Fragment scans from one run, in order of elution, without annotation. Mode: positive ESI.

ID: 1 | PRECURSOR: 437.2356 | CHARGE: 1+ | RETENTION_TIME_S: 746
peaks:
437.231(100)
133.063(14)
239.148(14)
209.118(9)
107.047(8)
401.301(5)

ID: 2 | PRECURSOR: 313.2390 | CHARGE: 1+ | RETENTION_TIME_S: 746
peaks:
313.236(100)
191.070(34)
272.260(16)
111.080(12)
296.333(4)

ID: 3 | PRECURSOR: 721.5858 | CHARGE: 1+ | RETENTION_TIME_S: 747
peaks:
721.578(100)
397.275(51)
99.117(28)
398.275(11)
300.227(10)
471.235(8)
472.243(7)
347.292(7)
686.311(5)
81.067(4)

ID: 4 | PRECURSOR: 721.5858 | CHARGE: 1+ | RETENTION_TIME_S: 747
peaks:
721.577(100)
397.273(6)
471.239(5)
398.276(3)

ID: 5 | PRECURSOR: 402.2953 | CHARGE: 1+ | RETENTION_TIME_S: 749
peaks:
402.290(100)
87.043(29)
310.308(8)
133.061(4)
343.146(3)

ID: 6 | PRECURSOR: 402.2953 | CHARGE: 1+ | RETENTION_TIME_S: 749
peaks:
402.289(100)
131.068(12)
209.118(8)
87.045(6)
303.159(3)

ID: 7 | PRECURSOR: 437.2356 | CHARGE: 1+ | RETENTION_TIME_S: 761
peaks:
437.231(100)
210.120(16)
227.082(12)
117.091(11)
174.102(11)
211.119(6)
239.155(6)
209.114(5)
166.119(5)
163.148(5)

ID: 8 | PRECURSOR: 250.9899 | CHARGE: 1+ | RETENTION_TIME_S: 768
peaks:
196.966(100)
223.975(73)
234.086(12)
225.291(4)

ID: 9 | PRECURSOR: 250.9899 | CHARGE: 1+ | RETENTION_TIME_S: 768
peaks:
223.976(100)
196.965(22)
250.986(12)
205.085(12)

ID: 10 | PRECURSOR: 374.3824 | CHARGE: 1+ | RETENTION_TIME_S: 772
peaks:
83.085(100)
165.054(49)
91.053(40)

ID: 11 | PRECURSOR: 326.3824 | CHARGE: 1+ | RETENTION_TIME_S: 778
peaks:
326.378(100)
195.120(14)
255.168(8)
97.028(6)
310.118(5)
255.048(4)

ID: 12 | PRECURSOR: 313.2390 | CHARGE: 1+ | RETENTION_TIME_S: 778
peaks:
313.234(100)
272.255(19)
127.111(13)
239.235(5)
207.168(1)

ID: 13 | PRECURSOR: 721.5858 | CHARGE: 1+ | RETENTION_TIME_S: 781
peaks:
721.577(100)
397.273(96)
60.063(13)
398.278(11)
157.120(9)
471.233(9)
663.459(7)
495.272(4)

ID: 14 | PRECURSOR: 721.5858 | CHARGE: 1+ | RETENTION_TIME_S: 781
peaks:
721.577(100)
77.077(11)
397.270(5)
662.026(3)
681.337(3)

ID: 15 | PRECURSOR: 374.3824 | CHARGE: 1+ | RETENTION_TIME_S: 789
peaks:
149.127(100)
288.290(56)
239.240(31)

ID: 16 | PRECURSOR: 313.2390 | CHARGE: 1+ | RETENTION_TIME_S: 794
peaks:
313.235(100)
62.060(23)
177.164(12)
103.036(7)
185.102(4)
175.100(3)

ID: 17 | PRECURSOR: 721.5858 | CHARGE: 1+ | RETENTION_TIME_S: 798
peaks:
721.577(100)
397.278(33)
705.484(8)
294.950(7)
471.232(7)
607.377(5)
323.169(4)
472.368(3)

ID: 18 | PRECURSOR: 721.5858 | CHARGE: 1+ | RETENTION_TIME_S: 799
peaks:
471.235(100)
536.305(26)
377.231(24)
397.284(19)

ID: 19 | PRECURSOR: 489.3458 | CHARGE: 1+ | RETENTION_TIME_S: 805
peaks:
489.340(100)
489.204(20)
489.296(4)
489.732(3)
489.698(2)

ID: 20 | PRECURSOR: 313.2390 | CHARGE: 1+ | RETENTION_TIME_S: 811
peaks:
313.235(100)
272.259(69)
239.124(21)
294.947(20)
251.127(10)

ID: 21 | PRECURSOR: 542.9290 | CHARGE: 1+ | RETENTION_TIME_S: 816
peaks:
525.886(100)
270.318(75)
526.909(41)
507.874(25)

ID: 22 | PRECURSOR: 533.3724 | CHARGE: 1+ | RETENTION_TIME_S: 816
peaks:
533.366(100)
415.183(12)
143.016(12)
429.061(12)
326.094(9)
64.975(6)
377.243(4)
209.118(3)

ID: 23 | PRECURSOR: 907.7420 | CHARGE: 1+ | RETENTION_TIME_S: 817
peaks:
360.361(100)
388.394(67)
907.739(20)
389.394(16)
361.366(13)
837.294(5)

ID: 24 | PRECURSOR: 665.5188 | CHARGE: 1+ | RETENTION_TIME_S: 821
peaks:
665.510(100)
269.000(20)
100.113(19)
587.864(14)
360.001(12)
532.890(9)
526.900(9)
172.994(8)
270.976(6)
404.928(6)
228.984(6)
270.003(4)
433.010(4)

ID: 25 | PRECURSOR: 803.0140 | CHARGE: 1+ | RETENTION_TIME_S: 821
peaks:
392.990(100)
228.983(89)
474.992(62)
556.996(61)
268.997(29)
186.995(16)
433.009(13)
104.992(10)
598.984(8)
680.985(8)
639.001(6)
516.015(5)
270.001(4)
310.989(4)

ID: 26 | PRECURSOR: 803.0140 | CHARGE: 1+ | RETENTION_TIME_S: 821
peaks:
556.997(100)
638.999(81)
474.992(52)
721.002(41)
392.989(39)
268.999(21)
515.008(17)
433.005(16)
228.982(10)
680.985(7)
640.007(6)
679.014(6)
557.998(6)
803.006(5)

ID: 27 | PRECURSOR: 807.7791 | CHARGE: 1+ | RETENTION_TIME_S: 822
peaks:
388.393(100)
360.362(80)
184.074(13)
361.365(9)
228.981(8)
186.994(8)
268.999(8)
749.508(6)
296.331(5)
725.556(5)
389.399(4)

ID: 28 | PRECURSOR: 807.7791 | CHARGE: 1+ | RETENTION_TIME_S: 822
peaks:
360.363(100)
388.394(89)
361.364(21)
299.008(6)
389.212(5)
389.391(4)

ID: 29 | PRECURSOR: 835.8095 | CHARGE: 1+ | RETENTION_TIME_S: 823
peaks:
388.395(100)
389.399(23)
515.008(11)
269.000(8)
638.995(4)

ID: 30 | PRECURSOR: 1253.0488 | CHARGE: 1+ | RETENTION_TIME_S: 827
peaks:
515.009(100)
761.015(71)
1007.023(62)
843.023(62)
925.024(56)
597.009(43)
679.013(39)
433.003(39)
351.004(32)
721.004(26)
1089.021(22)
844.011(19)
268.998(17)
1173.011(14)

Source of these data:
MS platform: 6560 Q-TOF LC/MS
Study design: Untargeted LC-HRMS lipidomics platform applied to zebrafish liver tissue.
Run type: pooled QC
Study: Lipidomics of zebrafish liver tissues
